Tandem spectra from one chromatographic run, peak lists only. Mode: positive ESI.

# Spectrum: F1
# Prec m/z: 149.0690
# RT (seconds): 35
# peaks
86.0137 = 66
93.0070 = 63
105.0323 = 100
106.9469 = 46
130.0042 = 41
130.0430 = 63
131.9995 = 41

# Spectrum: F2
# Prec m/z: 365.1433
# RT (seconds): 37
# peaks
95.0482 = 56
99.1136 = 58
115.0731 = 44
151.0962 = 75
168.9842 = 75
216.1417 = 50
234.9084 = 67
244.0866 = 75
247.1344 = 56
250.1576 = 100
252.0778 = 44
322.9702 = 50
338.9102 = 92
363.1465 = 56

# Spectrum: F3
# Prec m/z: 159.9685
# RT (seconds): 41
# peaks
90.9430 = 11
90.9744 = 6
97.0596 = 6
99.9440 = 12
100.9415 = 7
106.9356 = 5
108.9515 = 11
113.9600 = 12
120.0227 = 5
120.0803 = 5
124.9506 = 8
128.9479 = 6
130.9541 = 4
131.9719 = 21
136.9479 = 9
139.0551 = 5
141.0876 = 5
141.9572 = 52
142.9630 = 5
148.9743 = 9
153.9544 = 8
159.9677 = 100

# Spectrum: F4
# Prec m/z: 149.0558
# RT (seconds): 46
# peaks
105.0318 = 17
132.0083 = 7
149.0586 = 100

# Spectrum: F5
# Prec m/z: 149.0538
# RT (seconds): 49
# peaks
105.0346 = 22
131.9998 = 6
149.0575 = 100

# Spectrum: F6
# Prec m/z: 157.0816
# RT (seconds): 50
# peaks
74.9260 = 6
106.9910 = 17
116.9754 = 10
124.9999 = 20
133.9799 = 9
139.1147 = 7
142.9846 = 12
143.0027 = 5
157.0811 = 100

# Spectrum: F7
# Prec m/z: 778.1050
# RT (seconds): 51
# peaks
157.0815 = 100
245.9507 = 7
461.8278 = 6
486.8586 = 6
510.9727 = 6
518.0070 = 8
554.9303 = 6
568.1469 = 5
568.8274 = 8
589.7591 = 7
592.9829 = 10
593.2688 = 5
598.8995 = 7
600.4785 = 7
619.7647 = 6
622.0039 = 7
627.4996 = 7
643.9991 = 12
645.0331 = 6
655.7024 = 8
710.7329 = 7
721.1071 = 8

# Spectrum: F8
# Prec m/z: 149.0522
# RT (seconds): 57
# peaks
105.0278 = 100

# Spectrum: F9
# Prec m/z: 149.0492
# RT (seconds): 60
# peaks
84.9580 = 30
86.9643 = 33
103.0580 = 25
105.0296 = 100
105.0680 = 18
122.0179 = 23
126.9278 = 20
130.0108 = 29
142.9799 = 35

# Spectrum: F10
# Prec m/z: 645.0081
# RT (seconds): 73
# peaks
228.8679 = 9
230.0652 = 6
231.1346 = 6
297.0726 = 5
337.0979 = 8
365.1249 = 5
375.2244 = 8
399.0795 = 5
429.8974 = 6
463.8445 = 6
498.2848 = 6
518.9962 = 11
542.4734 = 6
570.4292 = 6
573.9931 = 5
587.0255 = 5
602.0496 = 5
606.6494 = 6
609.1567 = 8
642.2340 = 5
643.2276 = 9
645.0114 = 100

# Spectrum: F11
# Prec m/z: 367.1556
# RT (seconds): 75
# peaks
91.9691 = 10
133.0977 = 5
156.0837 = 6
202.0867 = 5
205.0953 = 5
205.9914 = 5
222.9528 = 5
245.8661 = 5
365.1392 = 100

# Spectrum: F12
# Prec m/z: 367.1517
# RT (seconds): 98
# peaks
183.0001 = 7
184.0746 = 7
202.0823 = 7
215.9541 = 5
227.0763 = 5
229.1015 = 9
244.0861 = 7
247.1055 = 5
258.1113 = 6
288.1427 = 10
307.0441 = 5
310.0412 = 7
314.1051 = 10
315.8880 = 9
332.1068 = 7
350.1200 = 7
365.1317 = 100
365.2004 = 10

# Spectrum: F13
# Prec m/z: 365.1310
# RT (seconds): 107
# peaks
84.0761 = 5
264.0841 = 4
281.0038 = 5
281.1035 = 3
298.0147 = 6
360.8962 = 3
363.2511 = 4
365.1353 = 100

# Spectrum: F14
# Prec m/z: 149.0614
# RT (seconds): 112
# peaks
105.0292 = 12
121.0114 = 4
122.0158 = 5
126.0241 = 6
130.0833 = 5
131.9951 = 5
149.0587 = 100

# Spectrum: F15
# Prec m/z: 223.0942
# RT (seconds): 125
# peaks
105.0272 = 11
123.0411 = 9
195.9840 = 7
199.9605 = 5
200.0037 = 4
200.9469 = 7
204.0311 = 5
213.0413 = 7
213.8454 = 5
217.9744 = 4
223.0958 = 100

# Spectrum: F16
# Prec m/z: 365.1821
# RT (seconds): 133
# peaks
123.0019 = 20
131.0377 = 41
159.0503 = 31
202.0456 = 36
214.0655 = 29
223.0682 = 28
243.1047 = 27
254.1320 = 28
256.0439 = 31
263.0900 = 40
263.1130 = 28
297.9209 = 23
315.0894 = 29
321.0384 = 23
321.1404 = 39
323.1294 = 29
339.0200 = 32
347.1628 = 100
352.9893 = 20
363.1260 = 26
363.1743 = 29

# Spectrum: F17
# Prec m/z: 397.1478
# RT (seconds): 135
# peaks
104.0487 = 7
110.0284 = 9
111.0406 = 6
195.1023 = 8
210.0189 = 9
235.0943 = 17
253.0036 = 6
259.1079 = 7
277.1149 = 7
283.0421 = 6
284.1175 = 6
309.1060 = 7
322.2091 = 7
326.0541 = 8
335.9812 = 10
337.1092 = 27
341.1169 = 6
359.0809 = 8
366.1245 = 8
367.1329 = 7
370.3819 = 8
397.1475 = 100

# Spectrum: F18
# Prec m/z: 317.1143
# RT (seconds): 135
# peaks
105.0254 = 11
119.0819 = 6
136.0712 = 5
149.0566 = 100
150.0604 = 20
150.1277 = 4
159.1118 = 6
190.9595 = 4
191.0759 = 4
194.0570 = 4
195.0939 = 24
223.0935 = 6
225.1228 = 5
259.1177 = 5
273.9886 = 6
276.0468 = 5
298.9841 = 5
299.1029 = 42
300.1071 = 9
315.2720 = 5
317.1137 = 21

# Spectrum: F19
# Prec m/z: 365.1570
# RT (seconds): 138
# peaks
143.0770 = 16
182.1244 = 13
200.0996 = 22
204.0791 = 10
218.9948 = 12
230.1350 = 9
234.1270 = 12
237.1708 = 8
245.0875 = 17
272.0536 = 13
291.9723 = 11
305.0981 = 9
305.1682 = 13
324.0720 = 14
336.0819 = 12
341.1211 = 11
346.0943 = 9
347.0981 = 10
348.1793 = 12
356.1822 = 13
357.1019 = 9
363.1597 = 100

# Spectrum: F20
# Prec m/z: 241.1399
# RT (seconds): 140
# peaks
114.0852 = 5
123.0862 = 5
129.0477 = 8
154.9859 = 7
160.9646 = 13
161.0744 = 9
177.1085 = 8
179.1081 = 14
183.0960 = 9
192.9147 = 7
211.0977 = 7
212.0934 = 6
212.1487 = 6
222.0812 = 7
241.1389 = 100

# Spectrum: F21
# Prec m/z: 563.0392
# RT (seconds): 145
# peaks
259.0605 = 6
272.0439 = 6
283.1434 = 4
291.1166 = 7
293.0132 = 100
293.0985 = 6
294.0128 = 12
295.0083 = 14
311.0267 = 6
354.1181 = 5
409.1907 = 4
423.4990 = 5
436.5036 = 4
560.2911 = 7

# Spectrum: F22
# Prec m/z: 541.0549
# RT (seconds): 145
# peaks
147.0610 = 5
156.0096 = 23
157.0147 = 6
158.0034 = 4
199.0582 = 4
218.0482 = 4
238.9982 = 5
269.1687 = 7
270.9954 = 4
271.0308 = 100
272.0419 = 5
273.0289 = 19
283.1564 = 10
289.0618 = 5
331.1978 = 4
334.0339 = 4
335.0484 = 5
337.1070 = 8
341.0753 = 5
391.0325 = 6
425.8399 = 5
523.9081 = 5

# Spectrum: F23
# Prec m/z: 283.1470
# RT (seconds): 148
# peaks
121.0757 = 5
135.1136 = 4
207.1442 = 6
210.1095 = 6
217.1082 = 5
223.0534 = 4
224.0995 = 4
239.0233 = 5
248.1503 = 5
249.1129 = 4
263.0963 = 5
265.1437 = 26
267.1929 = 8
281.1445 = 7
283.1499 = 100

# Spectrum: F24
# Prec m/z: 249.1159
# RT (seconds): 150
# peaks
122.0425 = 11
124.0714 = 6
149.0591 = 8
153.0669 = 8
161.0955 = 6
165.0645 = 8
173.0143 = 11
183.0759 = 7
189.1245 = 7
207.0220 = 6
207.0578 = 9
209.0089 = 7
213.1104 = 7
217.1262 = 10
218.0998 = 8
223.0359 = 8
232.1093 = 8
239.0051 = 8
240.1781 = 7
241.0187 = 7
241.0411 = 28
249.1192 = 100

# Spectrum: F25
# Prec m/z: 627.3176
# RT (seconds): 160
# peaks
167.0720 = 7
219.0200 = 7
264.0408 = 7
292.9249 = 7
321.1234 = 7
354.1507 = 8
380.0490 = 7
392.2247 = 9
423.4387 = 9
464.2425 = 9
471.2560 = 8
492.5262 = 7
493.9786 = 7
526.0813 = 7
600.1169 = 8
616.2286 = 9
623.0268 = 8
623.6821 = 7
624.0372 = 100
625.3121 = 12
625.3411 = 12
627.3143 = 44

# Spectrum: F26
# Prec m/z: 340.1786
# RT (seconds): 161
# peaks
89.0550 = 2
105.0304 = 5
109.0579 = 2
138.0889 = 3
145.0929 = 2
159.0766 = 2
181.0469 = 6
193.0374 = 3
208.0544 = 2
265.0744 = 3
266.0812 = 4
269.1082 = 2
279.1201 = 2
290.0865 = 4
305.1218 = 2
321.1814 = 3
330.2012 = 2
337.1770 = 4
337.6680 = 2
338.1101 = 40
338.1770 = 2
340.1781 = 100

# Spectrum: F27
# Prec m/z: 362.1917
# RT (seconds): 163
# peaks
89.0540 = 4
118.0617 = 4
133.0851 = 4
144.0758 = 5
149.0218 = 3
164.0808 = 3
172.0623 = 4
209.1328 = 4
213.0409 = 3
220.0643 = 3
228.1062 = 3
229.1725 = 4
261.1577 = 4
291.8866 = 4
297.1390 = 4
301.1428 = 4
305.1507 = 3
308.0015 = 4
359.1949 = 3
359.6899 = 6
360.1910 = 5
362.1917 = 100

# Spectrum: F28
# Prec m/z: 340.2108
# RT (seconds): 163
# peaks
89.0531 = 19
102.0634 = 10
111.0702 = 12
124.0794 = 13
133.0817 = 22
150.0324 = 5
155.1068 = 9
158.0809 = 11
163.0741 = 22
177.1161 = 9
187.1086 = 5
198.1131 = 5
221.1389 = 7
227.1409 = 8
246.0654 = 5
249.0238 = 5
250.0307 = 6
266.1360 = 5
267.1625 = 5
279.1174 = 5
338.0468 = 5
338.1065 = 100

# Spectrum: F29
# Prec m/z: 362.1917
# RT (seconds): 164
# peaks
89.0551 = 5
101.0563 = 5
107.0469 = 4
112.0864 = 5
144.0731 = 4
163.0671 = 5
177.1013 = 7
208.0945 = 5
225.1141 = 4
230.9244 = 5
234.1772 = 4
236.9856 = 6
243.0925 = 5
260.1083 = 7
270.0663 = 5
277.0681 = 7
297.0722 = 5
353.1910 = 6
360.1931 = 7
360.2356 = 5
360.6902 = 5
362.1934 = 100

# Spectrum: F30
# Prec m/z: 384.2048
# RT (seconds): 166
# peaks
89.0520 = 6
100.0729 = 5
149.0614 = 10
163.1273 = 7
180.1006 = 6
215.0738 = 5
224.0535 = 5
228.9423 = 6
241.1472 = 8
243.1434 = 9
283.0092 = 8
327.0969 = 5
339.1666 = 8
345.1407 = 7
364.1768 = 6
365.2288 = 5
369.2160 = 5
374.1376 = 6
382.1899 = 10
382.2251 = 6
382.6893 = 5
384.2030 = 100

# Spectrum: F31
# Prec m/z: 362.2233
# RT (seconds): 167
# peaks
89.0557 = 100
129.1047 = 31
130.0513 = 23
133.0891 = 41
163.0367 = 46
168.1110 = 21
177.1145 = 22
181.0441 = 32
190.0599 = 28
209.0938 = 21
221.9529 = 23
260.0210 = 31
262.0980 = 33
288.0776 = 32
301.0211 = 25
302.1412 = 23
309.1551 = 21
318.9100 = 24
319.0351 = 22
335.1599 = 23
338.0264 = 46
345.0768 = 21

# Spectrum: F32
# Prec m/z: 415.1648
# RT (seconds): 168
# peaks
149.0553 = 7
185.1212 = 8
189.0347 = 7
209.0436 = 17
210.0664 = 8
210.0902 = 11
211.0576 = 7
226.1135 = 11
227.0699 = 18
231.0771 = 8
245.0670 = 25
253.0227 = 10
253.1490 = 7
256.1176 = 7
263.0791 = 96
305.0908 = 7
311.0833 = 8
337.1046 = 8
395.1952 = 13
401.1241 = 7
413.2068 = 31
415.1638 = 100

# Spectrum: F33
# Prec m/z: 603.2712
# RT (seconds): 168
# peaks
187.0101 = 6
187.0654 = 6
191.0528 = 5
211.1453 = 5
227.0534 = 5
263.0813 = 9
311.1461 = 6
363.1498 = 5
365.1479 = 4
389.2391 = 6
402.0341 = 5
415.1659 = 100
416.1681 = 19
423.1292 = 4
433.1772 = 8
448.1315 = 5
471.1175 = 5
476.1908 = 4
521.2169 = 8
538.2475 = 5
564.6103 = 4
603.2787 = 4

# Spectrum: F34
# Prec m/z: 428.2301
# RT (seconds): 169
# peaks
89.0553 = 3
95.0471 = 2
133.0815 = 2
144.0776 = 1
150.0648 = 1
166.0867 = 2
180.0888 = 1
188.1052 = 3
198.0002 = 2
222.1431 = 2
242.1180 = 1
247.1344 = 1
251.0923 = 2
254.1498 = 3
267.0471 = 1
319.1707 = 1
324.1275 = 2
403.7110 = 2
417.7442 = 2
425.7229 = 8
426.2332 = 2
428.2318 = 100

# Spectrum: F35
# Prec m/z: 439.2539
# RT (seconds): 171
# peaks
89.0568 = 67
102.0629 = 19
131.0671 = 12
133.0850 = 46
144.0785 = 36
166.0881 = 96
177.1144 = 50
178.1126 = 14
188.1024 = 100
191.1297 = 11
199.0927 = 11
206.0649 = 11
210.1129 = 25
217.1137 = 11
221.0695 = 11
221.1408 = 18
232.1302 = 37
254.1433 = 16
273.1620 = 17
396.2220 = 16
437.2375 = 26
439.2518 = 53

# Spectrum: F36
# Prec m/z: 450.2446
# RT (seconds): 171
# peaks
89.0560 = 3
102.9634 = 1
133.0866 = 3
144.0754 = 1
166.0857 = 4
179.1140 = 1
188.1021 = 4
221.0708 = 1
232.1376 = 2
265.1728 = 2
296.9842 = 1
350.1636 = 2
354.1377 = 1
402.1927 = 1
412.1756 = 2
439.2538 = 3
447.2325 = 3
447.2784 = 1
447.7366 = 3
448.2361 = 3
448.7444 = 3
450.2443 = 100

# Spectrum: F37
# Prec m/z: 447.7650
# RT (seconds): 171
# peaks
89.0577 = 55
130.0440 = 25
133.0873 = 46
166.0855 = 37
188.1017 = 76
210.1168 = 63
229.1025 = 23
232.1267 = 46
254.1440 = 57
260.0327 = 25
262.1339 = 24
271.9142 = 25
281.7161 = 28
300.0708 = 37
332.0690 = 28
358.1791 = 26
391.0986 = 30
428.2549 = 23
428.8748 = 33
439.2513 = 100
439.7536 = 39
445.2400 = 64

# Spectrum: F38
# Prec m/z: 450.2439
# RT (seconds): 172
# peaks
89.0550 = 7
120.0466 = 5
133.0759 = 4
133.0922 = 4
163.0735 = 4
235.1069 = 4
248.1297 = 7
256.0462 = 4
293.1596 = 4
293.9814 = 4
321.0872 = 8
347.0560 = 4
356.6956 = 5
361.2277 = 5
370.1230 = 6
383.2505 = 4
391.8345 = 5
410.0552 = 6
433.1908 = 4
447.7443 = 8
448.2507 = 4
450.2444 = 100

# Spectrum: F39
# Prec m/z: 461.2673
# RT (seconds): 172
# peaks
80.0492 = 22
89.0561 = 77
123.0386 = 11
133.0829 = 100
144.0739 = 93
166.0892 = 64
177.1116 = 80
188.1024 = 65
210.1139 = 74
213.1011 = 11
221.1401 = 29
232.1299 = 29
254.1464 = 19
321.1614 = 11
372.2066 = 10
387.1558 = 10
405.0764 = 10
412.1729 = 18
443.1569 = 13
450.2786 = 27
454.2342 = 11
461.2633 = 35

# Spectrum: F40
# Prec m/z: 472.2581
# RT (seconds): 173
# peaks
87.0401 = 4
89.0557 = 17
102.0628 = 4
124.0769 = 10
133.0815 = 14
144.0738 = 3
146.0925 = 3
155.0963 = 9
166.0907 = 3
177.1082 = 15
181.1007 = 4
188.1033 = 3
199.1254 = 3
213.1213 = 3
268.8884 = 3
283.0592 = 3
345.1756 = 3
444.2315 = 4
446.1272 = 4
461.2637 = 6
469.2544 = 8
472.2579 = 100

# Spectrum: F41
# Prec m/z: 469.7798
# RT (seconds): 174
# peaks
85.0212 = 11
89.0558 = 45
124.0812 = 11
133.0843 = 57
144.0730 = 16
155.0953 = 19
166.0604 = 11
177.1159 = 18
199.1257 = 22
202.8954 = 12
221.1419 = 19
295.1400 = 17
343.1673 = 14
344.1726 = 100
344.2110 = 11
345.1729 = 11
395.1776 = 13
404.0616 = 14
467.2300 = 20
467.2569 = 22
468.1750 = 15
468.2456 = 74

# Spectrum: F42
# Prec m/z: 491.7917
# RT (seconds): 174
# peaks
89.0579 = 36
160.1263 = 24
166.0899 = 45
188.1041 = 100
218.0995 = 34
223.1333 = 30
233.0796 = 44
284.1450 = 24
309.0761 = 23
309.1886 = 27
311.0328 = 27
326.1391 = 26
333.0840 = 22
337.0875 = 21
359.0934 = 20
365.1245 = 29
390.0949 = 25
403.1556 = 22
448.8775 = 27
466.7815 = 21
469.2476 = 21
474.2327 = 30

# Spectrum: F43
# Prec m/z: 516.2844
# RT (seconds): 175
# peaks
89.0568 = 3
144.0760 = 2
166.0873 = 6
173.0761 = 2
175.0793 = 1
177.1084 = 2
178.9847 = 1
223.1649 = 2
232.1311 = 4
234.0803 = 2
308.1299 = 2
339.0999 = 2
375.1197 = 2
376.2046 = 2
392.0266 = 2
409.6758 = 2
505.2015 = 2
505.2922 = 6
513.2740 = 11
513.7684 = 5
514.2828 = 3
516.2840 = 100

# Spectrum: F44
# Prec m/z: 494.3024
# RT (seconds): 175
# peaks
80.0479 = 8
89.0552 = 35
102.0604 = 8
133.0834 = 32
146.0938 = 8
155.0947 = 10
177.1118 = 30
197.0105 = 9
215.0231 = 15
221.1396 = 21
233.0773 = 11
267.0543 = 65
281.1402 = 13
285.0194 = 7
285.0652 = 45
286.0667 = 11
303.0305 = 100
304.0322 = 10
305.0295 = 19
311.0781 = 13
329.0955 = 9
459.1312 = 54

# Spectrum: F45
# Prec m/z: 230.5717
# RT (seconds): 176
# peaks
105.0299 = 100
106.0340 = 11
145.0154 = 10
149.0583 = 23
150.0588 = 7
160.9910 = 12
163.0261 = 25
179.0006 = 30
181.0384 = 12
197.0114 = 41
207.0528 = 12
215.0235 = 47
216.0316 = 6
225.0621 = 22

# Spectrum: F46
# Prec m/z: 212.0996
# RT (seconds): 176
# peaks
105.0298 = 28
149.0576 = 100
150.0607 = 10

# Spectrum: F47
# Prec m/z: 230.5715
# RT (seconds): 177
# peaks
105.0293 = 100
106.0339 = 7
145.0111 = 6
149.0579 = 19
150.0605 = 21
160.9906 = 10
163.0261 = 10
179.0002 = 18
181.0387 = 15
193.0604 = 5
197.0116 = 50
207.0549 = 16
215.0215 = 41
217.0172 = 4
225.0667 = 11

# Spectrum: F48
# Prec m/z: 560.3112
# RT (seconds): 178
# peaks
89.0569 = 5
133.0819 = 5
144.0783 = 3
166.0885 = 4
177.1085 = 4
188.1040 = 3
210.1202 = 2
233.0817 = 3
261.0372 = 2
305.1858 = 3
326.0699 = 2
347.0496 = 2
365.0281 = 2
424.9801 = 2
507.3191 = 2
549.3136 = 7
549.8234 = 2
557.2939 = 7
557.3377 = 2
557.8253 = 5
558.3199 = 5
560.3108 = 100

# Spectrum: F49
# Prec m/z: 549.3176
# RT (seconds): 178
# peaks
89.0556 = 10
133.0827 = 4
177.1113 = 5
233.0804 = 13
337.1066 = 100
338.1075 = 14
339.1095 = 5

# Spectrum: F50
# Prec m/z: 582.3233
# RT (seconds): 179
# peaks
87.0404 = 5
89.0551 = 15
133.0843 = 11
161.1080 = 3
166.0884 = 7
168.0770 = 4
177.1119 = 9
221.1277 = 4
283.0333 = 3
311.2202 = 3
325.1216 = 3
337.1004 = 5
385.0999 = 3
450.2843 = 3
523.4338 = 4
535.5534 = 3
572.3596 = 3
579.3149 = 4
579.3363 = 4
579.8362 = 4
580.3804 = 3
582.3214 = 100

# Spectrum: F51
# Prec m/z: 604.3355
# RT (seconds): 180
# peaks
89.0569 = 2
133.0840 = 7
166.0893 = 4
175.0961 = 3
177.1091 = 2
210.1123 = 2
276.1590 = 3
337.1053 = 2
366.7197 = 2
407.1858 = 2
453.0894 = 2
479.2155 = 2
499.3221 = 2
522.6378 = 2
559.6317 = 2
593.3459 = 5
593.8307 = 2
601.3222 = 5
601.8600 = 8
602.1432 = 2
602.3540 = 5
604.3356 = 100

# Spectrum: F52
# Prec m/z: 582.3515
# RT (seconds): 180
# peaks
89.0564 = 100
102.0630 = 46
124.0778 = 38
133.0851 = 93
144.0795 = 52
155.0975 = 32
164.0683 = 33
164.1037 = 28
175.0984 = 27
177.1113 = 62
243.1500 = 58
255.0336 = 28
262.1598 = 30
274.8412 = 33
337.0999 = 32
423.0498 = 31
450.0530 = 36
510.9163 = 27
522.9711 = 42
538.8417 = 28
580.3510 = 30
580.8235 = 43

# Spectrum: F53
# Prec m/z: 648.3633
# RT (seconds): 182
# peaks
124.0814 = 5
144.0744 = 7
155.0981 = 4
166.0884 = 4
188.1028 = 6
210.1235 = 4
232.1262 = 6
255.1428 = 6
264.1175 = 4
298.1743 = 6
323.2263 = 4
333.1360 = 4
337.1043 = 42
338.1154 = 14
365.1271 = 6
422.2015 = 4
637.3649 = 5
645.3484 = 12
645.8768 = 9
646.3277 = 5
646.3716 = 4
648.3638 = 100

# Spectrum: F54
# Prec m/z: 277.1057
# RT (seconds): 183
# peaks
144.0759 = 4
170.0788 = 6
181.9146 = 10
198.0617 = 5
213.9208 = 5
217.0866 = 5
219.1081 = 8
238.1112 = 6
243.0192 = 8
248.1239 = 7
249.9422 = 5
255.0986 = 11
259.0026 = 7
267.1229 = 6
277.1086 = 100

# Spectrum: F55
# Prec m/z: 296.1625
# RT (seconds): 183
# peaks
83.0803 = 30
124.0761 = 34
125.0791 = 49
126.0908 = 100
127.1080 = 10
136.0723 = 15
138.0881 = 11
157.0122 = 9
173.1138 = 12
193.0788 = 10
211.1202 = 13
233.1539 = 9
243.1070 = 10
270.1412 = 17
272.1434 = 11
275.0573 = 10
283.1708 = 9
285.0688 = 12
285.1594 = 88
287.0936 = 10
287.1559 = 11
288.1602 = 10

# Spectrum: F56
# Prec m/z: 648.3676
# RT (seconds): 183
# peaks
89.0562 = 7
102.0670 = 5
107.0669 = 10
133.0786 = 7
146.0916 = 15
155.1064 = 5
221.1423 = 7
228.1397 = 5
243.1464 = 10
304.0439 = 6
310.0551 = 6
337.1054 = 66
338.1027 = 8
361.1103 = 6
385.1514 = 7
463.2871 = 6
477.5201 = 8
575.2291 = 6
615.3020 = 17
645.2424 = 5
645.8759 = 12
648.3623 = 100

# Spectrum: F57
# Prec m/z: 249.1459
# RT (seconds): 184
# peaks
95.0717 = 6
101.0544 = 4
157.9900 = 5
163.0272 = 4
191.0329 = 7
193.0841 = 5
198.0406 = 6
205.1583 = 8
209.0669 = 7
225.0436 = 13
225.1062 = 4
226.0773 = 6
228.0437 = 5
233.8211 = 7
249.1449 = 100

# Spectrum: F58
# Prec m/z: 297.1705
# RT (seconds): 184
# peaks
83.0821 = 13
96.0875 = 10
124.0733 = 23
125.0779 = 18
126.0889 = 100
127.0911 = 8
134.0897 = 9
157.0994 = 10
159.1181 = 9
164.0701 = 16
178.0865 = 8
212.1366 = 10
225.0461 = 8
225.1389 = 24
236.0894 = 8
245.1176 = 9
250.9371 = 9
285.1592 = 43
286.1634 = 11
295.1235 = 9
295.1505 = 10
297.1677 = 74

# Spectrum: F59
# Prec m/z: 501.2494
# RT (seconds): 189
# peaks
86.0944 = 7
87.0308 = 7
140.9774 = 6
143.0952 = 7
191.1014 = 8
194.0892 = 8
225.0631 = 7
269.0901 = 10
310.2165 = 7
324.1428 = 7
342.9854 = 10
343.1920 = 11
349.1653 = 7
353.9902 = 8
361.6743 = 10
383.6553 = 12
408.1167 = 8
417.7287 = 7
459.1934 = 7
498.1632 = 8
498.2099 = 7
501.2438 = 100

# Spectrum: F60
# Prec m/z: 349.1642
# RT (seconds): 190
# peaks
81.0661 = 3
137.0568 = 3
149.0937 = 4
167.0867 = 3
224.1265 = 4
256.0561 = 4
289.0486 = 4
290.9366 = 3
299.1741 = 3
306.1364 = 3
308.9307 = 5
310.8625 = 5
313.2034 = 3
323.1834 = 3
324.0241 = 4
331.0439 = 3
331.1328 = 3
331.2235 = 7
331.8777 = 4
340.1431 = 4
347.1064 = 5
349.1635 = 100

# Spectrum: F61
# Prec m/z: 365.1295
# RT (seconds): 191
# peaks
86.0931 = 61
138.0177 = 53
167.0702 = 75
181.0536 = 47
205.0176 = 49
249.0517 = 49
249.1452 = 43
265.0233 = 45
269.0225 = 47
269.1403 = 53
285.0613 = 75
308.0965 = 57
316.0291 = 47
323.6811 = 78
331.1648 = 71
331.1954 = 45
331.2303 = 49
335.0480 = 51
337.0364 = 47
340.2421 = 43
363.1810 = 100
363.2184 = 84

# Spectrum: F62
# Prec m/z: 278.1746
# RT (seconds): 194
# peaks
83.0192 = 46
86.0912 = 100
90.9731 = 43
149.0605 = 39
155.0613 = 44
179.1092 = 31
183.0493 = 38
191.0854 = 38
210.0774 = 41
238.0527 = 31
249.1844 = 33
260.1669 = 38
261.0322 = 48

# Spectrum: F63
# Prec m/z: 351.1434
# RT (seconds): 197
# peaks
100.0352 = 29
105.0350 = 27
121.0508 = 27
149.0927 = 21
203.1309 = 21
210.0023 = 25
231.1003 = 24
231.1424 = 25
234.9818 = 25
251.0060 = 23
254.9400 = 24
288.9898 = 24
304.1599 = 23
308.1018 = 30
309.6776 = 25
320.1309 = 37
323.1154 = 31
333.2438 = 28
343.1056 = 25
344.1633 = 23
349.2008 = 39
351.1425 = 100

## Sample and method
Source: Homo sapiens
MS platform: maXis
Study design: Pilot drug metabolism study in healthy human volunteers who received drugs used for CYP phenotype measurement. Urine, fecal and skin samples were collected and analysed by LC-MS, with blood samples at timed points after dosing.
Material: feces
Clinical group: healthy
Data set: DrugMetabolism
